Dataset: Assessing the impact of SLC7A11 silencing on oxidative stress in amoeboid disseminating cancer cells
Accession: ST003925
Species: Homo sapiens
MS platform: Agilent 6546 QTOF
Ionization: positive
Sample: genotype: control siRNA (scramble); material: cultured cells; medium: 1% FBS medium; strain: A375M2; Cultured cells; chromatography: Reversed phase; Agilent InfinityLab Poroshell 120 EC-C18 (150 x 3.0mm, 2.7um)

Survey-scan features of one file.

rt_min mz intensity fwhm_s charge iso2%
8.89 132.080 8.8e4 8 1 -
8.89 143.072 8.3e4 9 - -
8.89 158.080 6.9e4 9 - -
8.89 115.054 5.7e4 9 1 -
8.89 117.057 5.3e4 9 - -
8.89 170.059 5.2e4 8 1 -
8.89 142.065 4.7e4 8 - -
8.89 130.064 3.7e4 8 1 -
8.97 316.210 4.5e4 6 1 -
8.99 116.941 3.0e4 19 - -
9.02 197.128 1.1e6 6 1 1
9.02 243.133 8.0e4 6 1 -
9.07 196.907 1.3e5 20 1 3
9.07 171.112 2.8e4 6 - -
9.12 349.182 9.4e4 7 1 4
9.14 118.920 8.4e4 20 - -
9.14 158.960 7.5e4 22 - -
9.14 249.156 6.3e4 10 1 -
9.14 176.970 5.9e4 20 - -
9.14 102.925 3.5e4 19 - -
9.16 214.917 1.6e5 21 1 -
9.16 236.899 4.3e4 21 - -
9.26 395.922 3.2e4 18 - -
9.27 122.045 4.1e4 18 - -
9.31 385.973 3.8e4 14 - -
9.31 100.011 3.3e4 16 - -
9.31 135.067 3.0e4 7 - -
9.31 506.074 2.9e4 14 1 10
9.32 307.128 8.7e4 7 1 14
9.32 261.122 8.6e4 7 1 -
9.32 379.957 8.5e4 16 - -
9.32 242.916 3.4e4 16 - -
9.32 253.062 2.9e4 13 - -
9.34 221.113 2.2e5 14 - -
9.34 220.934 9.5e4 16 - -
9.34 343.987 4.7e4 15 - -
9.34 223.110 3.9e4 14 1 -
9.34 538.979 3.5e4 14 - -
9.37 357.975 1.9e5 16 1 -
9.37 393.208 9.9e4 6 1 4
9.37 309.103 7.0e4 14 1 -
9.37 281.080 4.9e4 14 1 -
9.37 331.074 4.3e4 14 - -
9.37 365.968 3.4e4 16 - -
9.39 126.055 4.0e6 16 1 1
9.39 166.047 1.3e6 14 1 -
9.39 325.070 9.0e5 13 1 3
9.39 309.092 3.2e5 14 1 18
9.39 144.065 2.5e5 14 1 -
9.39 518.108 1.2e5 10 1 5
9.39 237.090 1.2e5 14 1 -
9.39 501.033 4.4e4 13 1 -
9.41 188.029 7.8e5 14 1 1
9.41 353.068 2.0e5 11 1 3
9.41 182.012 8.7e4 16 1 -
9.41 468.127 7.7e4 13 1 6
9.41 683.147 6.4e4 9 1 9
9.41 198.952 4.6e4 74 - -
9.41 347.051 4.4e4 16 - -
9.41 341.998 4.0e4 15 1 -
9.41 120.989 3.5e4 14 1 -
9.41 204.002 3.2e4 11 - -
9.41 523.008 2.9e4 14 1 -
9.42 138.022 2.2e5 17 - -
9.42 222.115 5.2e4 14 - -
9.51 246.169 4.3e4 7 1 -
9.56 261.122 2.0e5 6 1 3
9.56 307.127 6.9e4 6 1 -
9.56 135.067 5.9e4 6 1 -
9.57 329.109 1.2e5 6 1 -
9.57 130.158 8.3e4 6 1 -
9.59 437.234 1.0e5 6 1 5
9.61 197.128 8.6e5 5 1 1
9.61 243.133 6.7e4 5 1 4
9.61 180.062 5.2e4 28 1 -
9.62 265.115 1.1e5 6 1 3
9.64 181.096 1.1e5 6 1 -
9.64 229.099 7.8e4 6 1 4
9.64 275.105 4.4e4 6 1 8
9.66 558.185 1.4e6 13 1 9
9.66 580.166 4.4e5 11 1 10
9.66 483.152 6.1e4 11 1 9
9.66 201.068 4.9e4 12 1 6
9.66 596.133 4.6e4 12 1 15
9.66 772.094 4.3e4 13 1 15
9.67 362.240 1.1e5 7 1 3
9.67 304.095 6.4e4 12 1 5
9.67 298.569 5.2e4 13 2 -
9.67 611.483 3.7e4 5 1 -
9.67 602.147 2.8e4 14 1 12
9.69 669.488 2.9e4 5 1 -
9.79 481.260 9.9e4 5 1 6
9.79 174.184 6.1e4 6 1 -
9.91 215.124 2.8e4 9 1 -
9.92 171.098 2.9e4 11 - -
9.97 525.286 9.3e4 5 1 6
10.09 181.096 8.9e4 7 1 -
10.09 229.100 7.5e4 7 1 6
10.12 569.312 8.6e4 6 1 7
10.14 475.323 1.3e5 6 1 6
10.17 211.143 1.7e6 6 1 1
10.17 257.148 2.8e5 6 1 2
10.17 143.081 1.2e5 6 1 -
10.17 155.081 4.0e4 5 - -
10.19 318.141 2.7e5 6 1 2
10.19 779.518 3.6e4 8 - -
10.19 857.469 3.6e4 6 - -
10.19 779.609 3.2e4 8 - -
10.19 857.368 3.0e4 10 - -
10.19 857.568 2.8e4 8 - -
10.26 613.338 7.8e4 5 1 7
10.32 211.143 1.1e6 6 1 1
10.32 257.148 1.5e5 6 1 -
10.32 169.096 1.1e5 6 1 -
10.32 155.081 6.8e4 6 1 -
10.39 657.364 5.8e4 5 1 10
10.41 475.323 2.6e5 6 1 4
10.47 588.407 3.8e4 5 1 -
10.51 701.390 3.9e4 5 1 -
10.51 362.189 3.0e4 6 2 -
10.54 318.141 4.1e4 7 1 -
10.56 120.055 1.3e5 9 1 -
10.76 372.121 1.4e5 15 1 5
10.81 211.143 9.7e5 6 1 1
10.81 318.141 2.4e5 5 1 2
10.81 169.096 1.3e5 6 1 -
10.81 257.148 9.2e4 5 1 -
10.81 279.130 9.1e4 5 1 4
10.81 155.081 5.7e4 6 1 -
10.81 296.159 4.2e4 6 - -
10.82 326.115 4.3e4 15 - -
10.84 348.236 3.2e4 8 1 -
10.96 300.336 5.3e4 9 1 -
10.97 296.159 6.6e4 6 1 -
10.99 211.143 1.2e6 6 1 1
10.99 279.130 1.9e5 5 1 -
10.99 257.148 1.3e5 6 1 -
10.99 143.081 8.0e4 6 - -
10.99 318.141 7.1e4 6 1 -
10.99 155.081 2.8e4 6 - -
11.02 394.102 5.7e4 6 1 -
11.09 304.210 3.4e4 6 - -
11.21 273.165 3.7e4 9 1 -
11.26 318.141 4.6e4 6 - -
11.26 304.210 3.0e4 5 - -
11.41 188.069 4.4e4 6 - -
11.41 330.143 3.0e4 5 1 -
11.46 214.917 1.6e5 147 - -
11.47 158.960 8.3e4 137 - -
11.47 118.920 8.0e4 146 - -
11.47 335.099 7.9e4 8 1 -
11.47 236.899 5.0e4 40 - -
11.47 412.860 3.2e4 38 - -
11.47 116.941 2.7e4 143 - -
11.49 390.880 6.5e4 14 - -
11.51 176.970 6.9e4 136 - -
11.51 102.925 3.3e4 135 - -
11.52 382.102 2.9e5 6 1 6
11.52 126.054 3.5e4 11 - -
11.54 360.120 4.5e5 6 1 6
11.56 196.907 1.3e5 146 - -
11.59 188.069 6.0e4 6 1 -
11.59 284.138 5.5e4 5 1 -
11.59 330.143 4.4e4 5 1 -
11.61 245.127 6.3e5 6 1 2
11.61 299.108 1.4e5 6 1 -
11.61 291.132 1.4e5 6 1 5
11.61 119.072 9.9e4 6 - -
11.61 352.125 4.9e4 5 1 -
11.61 118.064 4.7e4 5 - -
11.71 247.104 6.6e4 7 1 -
11.71 443.187 3.2e4 5 - -
11.94 324.049 8.3e4 6 1 -
11.99 353.220 1.6e5 5 1 -
11.99 162.126 4.7e4 5 - -
11.99 244.155 2.9e4 4 - -
12.09 245.127 7.1e5 6 1 2
12.09 313.113 2.1e5 6 1 -
12.09 119.072 1.2e5 6 1 -
12.09 291.131 9.9e4 6 1 -
12.09 118.064 4.1e4 6 - -
12.16 185.113 6.2e4 6 1 -
12.26 328.329 4.0e4 5 1 -
12.37 399.197 1.3e5 6 1 -
12.42 318.139 5.8e4 6 - -
12.47 367.235 2.4e5 5 1 -
12.47 190.084 5.6e4 5 - -
12.47 1277.792 4.9e4 12 - -
12.47 1135.816 4.4e4 12 3 -
12.47 1277.668 4.3e4 14 2 -
12.47 294.182 4.1e4 4 - -
12.47 1022.637 3.9e4 12 - -
12.47 929.580 3.2e4 11 - -
12.47 1024.733 2.7e4 11 - -
12.47 929.488 2.7e4 11 - -
12.49 372.150 5.5e4 6 1 -
12.49 1135.928 5.5e4 13 - -
12.49 1277.918 5.0e4 12 - -
12.49 1022.536 4.6e4 13 - -
12.49 1022.436 4.0e4 15 - -
